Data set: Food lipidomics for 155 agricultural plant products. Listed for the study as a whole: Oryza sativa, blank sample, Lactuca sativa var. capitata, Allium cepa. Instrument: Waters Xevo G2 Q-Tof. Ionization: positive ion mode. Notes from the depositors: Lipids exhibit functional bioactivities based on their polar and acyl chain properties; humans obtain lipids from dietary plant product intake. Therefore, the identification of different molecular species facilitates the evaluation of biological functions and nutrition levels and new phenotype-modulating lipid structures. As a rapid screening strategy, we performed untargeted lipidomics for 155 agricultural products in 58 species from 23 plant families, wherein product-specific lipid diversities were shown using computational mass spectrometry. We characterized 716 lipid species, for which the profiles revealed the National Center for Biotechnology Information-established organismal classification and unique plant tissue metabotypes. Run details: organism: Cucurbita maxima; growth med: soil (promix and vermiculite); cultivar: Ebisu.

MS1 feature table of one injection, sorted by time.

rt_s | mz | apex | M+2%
676 | 688.490 | 8.9e2 | -
676 | 619.617 | 7.1e2 | -
676 | 671.461 | 5.9e2 | -
676 | 1034.966 | 5.5e2 | -
676 | 1135.815 | 5.3e2 | -
676 | 865.880 | 4.0e2 | -
676 | 1048.934 | 1.3e3 | -
676 | 1138.843 | 5.7e2 | -
676 | 733.586 | 4.9e2 | -
676 | 690.514 | 4.4e2 | -
676 | 997.942 | 3.7e2 | -
676 | 129.103 | 4.2e2 | -
676 | 943.917 | 3.4e2 | -
676 | 427.366 | 3.1e2 | -
676 | 1247.062 | 3.0e2 | -
676 | 1023.971 | 6.4e2 | -
676 | 636.638 | 3.3e2 | -
677 | 1245.035 | 1.1e3 | -
677 | 695.465 | 4.5e2 | -
677 | 893.549 | 4.1e2 | -
677 | 636.653 | 5.6e2 | -
677 | 338.339 | 5.5e2 | -
677 | 170.133 | 9.2e2 | -
677 | 761.612 | 1.0e3 | -
677 | 1087.968 | 8.3e2 | -
677 | 1006.890 | 4.6e2 | -
677 | 714.509 | 3.7e2 | -
678 | 1244.044 | 1.3e3 | -
678 | 1138.819 | 3.0e2 | -
678 | 710.459 | 5.6e2 | -
678 | 712.478 | 5.3e2 | -
678 | 756.541 | 4.8e2 | -
678 | 1024.964 | 4.6e2 | -
678 | 920.904 | 8.8e2 | -
678 | 864.867 | 8.3e2 | -
678 | 169.132 | 5.4e2 | -
678 | 762.621 | 5.0e2 | -
678 | 891.898 | 5.0e2 | -
678 | 1088.974 | 4.6e2 | -
678 | 1075.979 | 3.4e2 | -
678 | 894.522 | 3.2e2 | -
679 | 409.378 | 5.4e2 | -
679 | 690.498 | 5.2e2 | -
679 | 773.786 | 4.3e2 | -
679 | 996.940 | 3.9e2 | -
679 | 688.489 | 7.8e2 | -
679 | 693.446 | 4.7e2 | -
679 | 1076.986 | 4.4e2 | -
679 | 1049.968 | 3.8e2 | -
679 | 207.162 | 3.2e2 | -
679 | 761.621 | 9.0e2 | -
679 | 890.880 | 8.3e2 | -
679 | 1126.820 | 3.6e2 | -
679 | 279.164 | 3.6e2 | -
680 | 1244.056 | 1.2e3 | 33
680 | 773.800 | 7.0e2 | -
680 | 996.964 | 3.3e2 | -
680 | 129.108 | 3.1e2 | -
680 | 409.383 | 6.0e2 | -
680 | 894.899 | 3.4e2 | -
680 | 815.655 | 3.3e2 | -
680 | 890.858 | 9.5e2 | -
680 | 1123.823 | 4.3e2 | -
680 | 773.766 | 3.0e2 | -
680 | 890.900 | 5.5e2 | -
680 | 619.614 | 3.6e2 | -
681 | 1125.846 | 7.3e2 | -
681 | 893.558 | 4.9e2 | -
681 | 1246.076 | 4.3e2 | -
681 | 392.292 | 3.8e2 | -
681 | 761.605 | 9.4e2 | -
681 | 1047.000 | 5.7e2 | -
681 | 1036.919 | 4.5e2 | -
681 | 694.439 | 4.2e2 | -
681 | 756.550 | 4.7e2 | -
681 | 219.174 | 3.7e2 | -
681 | 533.406 | 3.7e2 | -
681 | 139.045 | 3.3e2 | -
681 | 190.959 | 1.1e3 | -
681 | 1075.987 | 5.3e2 | -
682 | 919.884 | 1.4e3 | -
682 | 1036.954 | 1.1e3 | -
682 | 688.493 | 9.3e2 | -
682 | 167.036 | 5.8e2 | -
682 | 129.104 | 4.6e2 | -
682 | 690.512 | 5.9e2 | -
682 | 712.463 | 3.4e2 | -
682 | 693.446 | 3.3e2 | -
682 | 892.886 | 7.5e2 | -
682 | 171.151 | 3.8e2 | -
682 | 891.885 | 3.7e2 | -
683 | 989.804 | 5.3e2 | -
683 | 1075.971 | 4.0e2 | -
683 | 391.288 | 1.5e3 | -
683 | 338.340 | 3.5e2 | -
683 | 1245.035 | 5.3e2 | -
683 | 917.883 | 4.5e2 | -
684 | 1034.972 | 1.3e3 | -
684 | 279.161 | 3.7e2 | -
684 | 573.481 | 3.3e2 | -
684 | 872.570 | 4.1e2 | -
684 | 916.890 | 3.5e2 | -
684 | 575.501 | 3.3e2 | -
684 | 982.884 | 3.1e2 | -
684 | 772.784 | 1.2e3 | 24
684 | 890.876 | 4.4e2 | -
684 | 689.485 | 4.3e2 | -
684 | 129.108 | 4.3e2 | -
685 | 1246.047 | 4.5e2 | -
685 | 409.378 | 3.7e2 | -
685 | 894.556 | 3.6e2 | -
685 | 673.474 | 3.2e2 | -
685 | 714.491 | 3.3e2 | -
685 | 279.148 | 6.4e2 | -
685 | 207.158 | 3.1e2 | -
685 | 916.918 | 3.1e2 | -
685 | 983.909 | 8.8e2 | -
685 | 872.572 | 4.0e2 | -
686 | 1244.021 | 3.1e2 | -
686 | 710.470 | 4.2e2 | -
686 | 756.560 | 3.7e2 | -
686 | 1076.983 | 3.1e2 | -
686 | 712.487 | 7.5e2 | -
686 | 871.567 | 5.7e2 | -
686 | 241.202 | 4.4e2 | -
686 | 1196.120 | 3.6e2 | -
686 | 756.546 | 4.9e2 | -
686 | 815.645 | 4.3e2 | -
687 | 688.487 | 8.7e2 | -
687 | 190.958 | 8.9e2 | -
687 | 916.894 | 3.2e2 | -
687 | 893.531 | 4.7e2 | -
688 | 1306.168 | 4.0e2 | -
688 | 338.344 | 4.1e2 | -
688 | 893.549 | 3.7e2 | -
688 | 780.544 | 3.3e2 | -
688 | 1035.971 | 3.1e2 | -
688 | 984.924 | 8.6e2 | -
688 | 129.103 | 4.5e2 | -
689 | 712.472 | 3.3e2 | -
689 | 984.952 | 9.6e2 | -
689 | 149.025 | 9.5e2 | -
689 | 167.037 | 3.6e2 | -
689 | 171.152 | 3.5e2 | -
689 | 974.943 | 3.1e2 | -
689 | 688.495 | 8.8e2 | -
689 | 1023.957 | 4.4e2 | -
689 | 761.625 | 3.2e2 | -
689 | 983.920 | 1.5e3 | -
689 | 169.134 | 3.3e2 | -
690 | 875.510 | 3.1e2 | -
690 | 147.934 | 1.2e3 | -
690 | 190.961 | 9.0e2 | -
690 | 241.202 | 4.4e2 | -
690 | 1024.951 | 4.1e2 | -
690 | 170.130 | 1.4e3 | -
690 | 149.933 | 1.2e3 | -
690 | 392.289 | 1.1e3 | -
690 | 672.462 | 3.4e2 | -
690 | 198.161 | 3.0e2 | -
691 | 934.913 | 1.0e3 | -
691 | 690.497 | 9.6e2 | -
691 | 789.628 | 3.9e2 | -
691 | 190.957 | 1.2e3 | -
691 | 1024.966 | 5.8e2 | -
691 | 130.052 | 4.9e2 | -
691 | 872.552 | 4.3e2 | -
692 | 188.957 | 1.1e3 | -
692 | 958.916 | 4.7e2 | -
692 | 199.174 | 3.5e2 | -
692 | 1387.251 | 5.4e2 | -
692 | 1327.146 | 4.0e2 | -
692 | 171.149 | 7.0e2 | -
692 | 207.164 | 4.1e2 | -
692 | 894.531 | 3.5e2 | -
692 | 573.493 | 3.1e2 | -
692 | 943.911 | 3.1e2 | -
693 | 934.889 | 5.8e2 | -
693 | 871.564 | 8.5e2 | -
693 | 958.900 | 5.9e2 | -
693 | 129.102 | 4.5e2 | -
693 | 693.452 | 3.5e2 | -
693 | 714.503 | 3.5e2 | -
693 | 1328.186 | 3.8e2 | -
694 | 893.533 | 6.5e2 | -
694 | 689.499 | 3.6e2 | -
694 | 756.549 | 3.4e2 | -
694 | 392.278 | 3.8e2 | -
694 | 536.432 | 4.0e2 | -
695 | 710.463 | 3.8e2 | -
695 | 537.438 | 5.0e2 | -
695 | 149.934 | 9.1e2 | -
695 | 167.034 | 5.3e2 | -
695 | 731.764 | 4.5e2 | -
695 | 959.946 | 3.5e2 | -
695 | 748.791 | 5.7e2 | -
695 | 932.924 | 5.5e2 | -
695 | 959.912 | 5.4e2 | -
695 | 199.171 | 3.0e2 | -
696 | 871.599 | 3.6e2 | -
